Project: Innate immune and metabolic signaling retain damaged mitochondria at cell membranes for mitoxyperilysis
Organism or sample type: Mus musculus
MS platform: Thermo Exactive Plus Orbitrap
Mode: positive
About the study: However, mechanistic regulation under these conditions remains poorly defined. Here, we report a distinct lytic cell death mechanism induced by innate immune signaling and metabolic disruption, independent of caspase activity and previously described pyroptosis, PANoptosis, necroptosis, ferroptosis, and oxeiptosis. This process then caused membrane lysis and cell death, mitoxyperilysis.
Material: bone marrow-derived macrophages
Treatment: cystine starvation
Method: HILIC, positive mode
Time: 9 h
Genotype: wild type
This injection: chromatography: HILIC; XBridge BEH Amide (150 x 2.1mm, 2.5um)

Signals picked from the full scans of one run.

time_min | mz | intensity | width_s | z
7.94 | 415.2102 | 8.0e5 | 123 | -
7.94 | 87.0916 | 4.2e5 | 146 | -
7.94 | 74.1032 | 2.4e5 | 14 | -
7.98 | 76.0392 | 7.9e5 | 51 | -
7.98 | 176.1054 | 7.8e5 | 12 | -
7.98 | 135.0789 | 5.4e5 | 14 | -
7.98 | 226.1432 | 5.0e5 | 72 | -
7.98 | 74.0795 | 4.1e5 | 28 | -
7.98 | 171.1853 | 3.7e5 | 96 | -
7.98 | 196.1540 | 3.5e5 | 23 | -
7.98 | 60.0558 | 2.5e5 | 71 | -
7.98 | 537.2588 | 2.3e5 | 56 | -
8.02 | 151.0963 | 3.4e6 | 28 | 1
8.02 | 169.1697 | 1.8e6 | 205 | -
8.02 | 90.0549 | 1.6e6 | 16 | -
8.02 | 168.1228 | 5.1e5 | 23 | -
8.02 | 211.1801 | 2.5e5 | 245 | -
8.02 | 104.1068 | 2.5e5 | 156 | -
8.06 | 145.1698 | 2.2e6 | 94 | 1
8.06 | 208.1904 | 2.0e6 | 140 | -
8.06 | 173.0782 | 5.2e5 | 26 | -
8.06 | 157.1778 | 2.2e5 | 247 | -
8.14 | 239.1483 | 1.9e6 | 26 | 1
8.18 | 284.2058 | 8.6e5 | 26 | -
8.18 | 577.5175 | 5.6e5 | 16 | 1
8.18 | 794.5870 | 5.2e5 | 16 | 1
8.18 | 217.1542 | 3.1e5 | 37 | -
8.18 | 256.1747 | 2.6e5 | 26 | -
8.26 | 157.9745 | 4.8e5 | 19 | -
8.26 | 199.0009 | 4.4e5 | 19 | -
8.26 | 360.2369 | 4.2e5 | 82 | 1
8.26 | 165.0755 | 3.0e5 | 14 | -
8.26 | 74.0796 | 2.7e5 | 33 | -
8.29 | 124.0522 | 5.8e5 | 49 | -
8.33 | 300.2007 | 5.5e5 | 24 | -
8.33 | 328.2318 | 5.5e5 | 21 | -
8.33 | 283.1742 | 5.4e5 | 21 | -
8.33 | 428.3545 | 4.1e5 | 48 | 1
8.33 | 145.1082 | 3.0e5 | 57 | -
8.37 | 141.1021 | 1.0e6 | 45 | -
8.37 | 488.2997 | 6.7e5 | 82 | 1
8.37 | 372.2919 | 5.4e5 | 43 | -
8.37 | 176.1054 | 4.4e5 | 26 | -
8.41 | 407.2350 | 4.2e5 | 9 | -
8.45 | 233.1490 | 7.1e5 | 21 | -
8.45 | 393.2194 | 3.2e5 | 12 | -
8.49 | 253.1176 | 2.9e5 | 21 | -
8.53 | 344.2267 | 6.2e5 | 19 | 1
8.53 | 89.0708 | 2.6e5 | 152 | -
8.53 | 91.1229 | 2.6e5 | 86 | -
8.57 | 127.0995 | 5.9e5 | 69 | -
8.57 | 203.1387 | 4.6e5 | 29 | -
8.57 | 288.1983 | 3.7e5 | 31 | -
8.61 | 706.5355 | 1.7e6 | 52 | 1
8.61 | 704.5196 | 6.6e5 | 52 | 1
8.61 | 718.5357 | 2.9e5 | 64 | -
8.61 | 226.1797 | 2.7e5 | 17 | -
8.65 | 299.0991 | 2.6e6 | 10 | -
8.65 | 321.0892 | 3.0e5 | 10 | -
8.65 | 368.0774 | 2.4e5 | 69 | -
8.69 | 388.2530 | 3.9e5 | 14 | -
8.73 | 274.1827 | 3.7e5 | 31 | -
8.77 | 485.3575 | 3.5e5 | 19 | 1
8.81 | 136.0617 | 3.0e6 | 29 | 1
8.81 | 260.1672 | 1.7e6 | 29 | 1
8.81 | 152.0565 | 7.7e5 | 111 | -
8.81 | 314.0908 | 7.5e5 | 22 | -
8.81 | 233.0949 | 6.8e5 | 14 | -
8.81 | 521.3345 | 6.0e5 | 22 | 1
8.81 | 299.0926 | 3.5e5 | 22 | -
8.81 | 432.2792 | 2.3e5 | 12 | -
8.85 | 195.1225 | 7.6e5 | 31 | -
8.85 | 336.0521 | 7.2e5 | 29 | -
8.85 | 177.0433 | 6.3e5 | 31 | -
8.85 | 713.0641 | 5.3e5 | 31 | -
8.85 | 715.0612 | 4.2e5 | 29 | -
8.85 | 239.1054 | 4.1e5 | 76 | -
8.85 | 217.1042 | 3.9e5 | 19 | -
8.85 | 692.5198 | 3.0e5 | 31 | 1
8.85 | 243.1823 | 2.9e5 | 19 | -
8.85 | 82.9448 | 2.9e5 | 31 | -
8.89 | 246.1516 | 1.6e6 | 29 | 1
8.89 | 678.5039 | 1.1e6 | 29 | 1
8.89 | 732.5512 | 1.0e6 | 78 | 1
8.89 | 261.1301 | 2.8e5 | 14 | -
8.93 | 376.1888 | 8.9e5 | 7 | -
8.93 | 239.1483 | 8.1e5 | 24 | 1
8.93 | 151.0963 | 4.0e5 | 24 | -
8.93 | 810.6787 | 2.3e5 | 12 | -
8.97 | 123.0790 | 3.3e6 | 10 | -
8.97 | 82.0525 | 2.5e6 | 10 | -
8.97 | 81.0447 | 1.2e6 | 10 | -
8.97 | 85.0395 | 9.9e5 | 12 | -
8.97 | 408.2118 | 5.7e5 | 12 | -
8.97 | 453.2697 | 5.3e5 | 10 | -
8.97 | 99.0552 | 5.0e5 | 10 | -
8.97 | 194.0810 | 4.7e5 | 7 | -
8.97 | 284.2059 | 4.6e5 | 12 | -
8.97 | 120.0807 | 3.5e5 | 19 | -
8.97 | 328.2320 | 3.1e5 | 14 | -
8.97 | 159.1126 | 2.5e5 | 225 | -
9.01 | 344.2057 | 3.0e6 | 14 | 1
9.01 | 299.1480 | 1.5e6 | 14 | 1
9.01 | 135.0803 | 1.4e6 | 17 | 1
9.01 | 165.0756 | 1.0e6 | 14 | -
9.01 | 120.0654 | 7.9e5 | 14 | -
9.01 | 271.2624 | 7.7e5 | 19 | -
9.01 | 490.2427 | 4.0e5 | 19 | -
9.01 | 283.1743 | 3.3e5 | 22 | -
9.01 | 129.0544 | 2.8e5 | 17 | -
9.01 | 321.1298 | 2.8e5 | 12 | -
9.01 | 784.6632 | 2.5e5 | 14 | 1
9.01 | 253.2379 | 2.5e5 | 215 | -
9.05 | 734.5677 | 3.2e5 | 81 | 1
9.05 | 250.0928 | 3.1e5 | 69 | -
9.05 | 300.2008 | 2.9e5 | 24 | -
9.05 | 337.1206 | 2.5e5 | 14 | -
9.09 | 700.5695 | 2.4e6 | 12 | 1
9.09 | 116.0817 | 7.7e5 | 105 | -
9.09 | 104.0236 | 7.3e5 | 83 | -
9.09 | 682.5585 | 6.0e5 | 12 | -
9.09 | 366.0803 | 3.1e5 | 86 | -
9.09 | 106.0207 | 2.5e5 | 83 | -
9.09 | 232.1361 | 2.4e5 | 36 | -
9.09 | 745.6277 | 2.2e5 | 10 | -
9.25 | 338.0492 | 1.6e6 | 19 | -
9.25 | 340.0462 | 1.3e6 | 19 | -
9.25 | 177.0433 | 7.6e5 | 21 | -
9.25 | 179.0403 | 7.3e5 | 19 | -
9.25 | 323.1049 | 5.8e5 | 19 | -
9.25 | 342.0432 | 5.2e5 | 21 | -
9.25 | 711.0671 | 4.9e5 | 19 | -
9.25 | 314.3407 | 4.8e5 | 33 | -
9.25 | 715.0613 | 4.4e5 | 21 | -
9.25 | 285.0461 | 4.3e5 | 19 | -
9.25 | 310.1136 | 3.8e5 | 19 | -
9.25 | 283.0491 | 2.7e5 | 31 | -
9.25 | 287.0432 | 2.7e5 | 21 | -
9.25 | 717.0584 | 2.6e5 | 21 | -
9.25 | 181.0373 | 2.4e5 | 55 | -
9.25 | 391.0523 | 2.3e5 | 17 | -
9.25 | 709.0700 | 2.3e5 | 26 | -
9.29 | 114.0371 | 4.7e5 | 12 | -
9.29 | 261.1260 | 2.3e5 | 12 | -
9.29 | 112.0756 | 2.3e5 | 69 | -
9.33 | 357.0868 | 1.8e6 | 14 | 1
9.33 | 408.1939 | 1.5e6 | 12 | 1
9.33 | 311.1050 | 1.3e6 | 21 | 1
9.33 | 307.1101 | 3.0e5 | 14 | -
9.33 | 218.1205 | 2.8e5 | 31 | -
9.37 | 393.1579 | 1.8e6 | 12 | 1
9.37 | 295.1101 | 1.5e6 | 9 | -
9.37 | 627.5325 | 1.0e6 | 36 | 1
9.37 | 130.1589 | 8.7e5 | 156 | -
9.37 | 603.5334 | 7.8e5 | 31 | 1
9.37 | 213.1957 | 6.8e5 | 88 | -
9.37 | 384.7708 | 3.5e5 | 26 | -
9.37 | 887.5610 | 2.9e5 | 33 | 1
9.37 | 629.5490 | 2.8e5 | 33 | 1
9.37 | 258.1692 | 2.5e5 | 77 | -
9.37 | 625.5167 | 2.4e5 | 43 | 1
9.37 | 601.5180 | 2.3e5 | 19 | -
9.41 | 130.0862 | 3.0e6 | 62 | 1
9.41 | 290.1411 | 1.5e6 | 24 | 1
9.41 | 117.1385 | 1.4e6 | 142 | -
9.41 | 254.2220 | 5.6e5 | 79 | -
9.41 | 885.5429 | 3.8e5 | 33 | 1
9.41 | 115.0501 | 3.5e5 | 14 | -
9.41 | 113.0708 | 3.1e5 | 38 | -
9.41 | 880.5872 | 2.4e5 | 29 | 1
9.45 | 575.5019 | 4.6e5 | 21 | 1
9.45 | 121.0395 | 3.4e5 | 19 | -
9.45 | 859.5267 | 2.3e5 | 33 | 1
9.49 | 577.5176 | 6.3e5 | 26 | 1
9.49 | 132.0766 | 3.2e5 | 43 | -
9.53 | 385.2726 | 6.5e5 | 14 | -
9.53 | 579.2677 | 3.3e5 | 10 | -
9.53 | 602.3440 | 3.0e5 | 10 | -
9.53 | 557.2856 | 2.9e5 | 10 | -
9.57 | 126.0661 | 1.0e6 | 34 | -
9.57 | 142.0861 | 2.3e5 | 17 | -
9.61 | 276.1255 | 3.1e5 | 29 | -
9.61 | 277.1208 | 2.4e5 | 22 | -
9.65 | 533.2842 | 1.4e6 | 12 | 1
9.65 | 556.3591 | 1.1e6 | 10 | 1
9.65 | 283.0903 | 8.6e5 | 12 | -
9.65 | 204.1049 | 7.1e5 | 36 | -
9.65 | 511.3021 | 6.6e5 | 12 | -
9.65 | 143.1541 | 6.1e5 | 178 | -
9.65 | 555.2655 | 4.3e5 | 10 | -
9.65 | 493.2915 | 3.5e5 | 14 | -
9.65 | 521.3343 | 3.4e5 | 36 | -
9.65 | 360.2005 | 2.2e5 | 17 | -
9.69 | 305.1519 | 3.4e6 | 10 | 1
9.69 | 132.1018 | 1.9e6 | 12 | -
9.69 | 350.2096 | 1.3e6 | 10 | -
9.69 | 174.0581 | 1.2e6 | 10 | -
9.69 | 120.0806 | 1.0e6 | 17 | -
9.69 | 199.1802 | 7.9e5 | 50 | 1
9.69 | 327.1338 | 7.6e5 | 10 | -
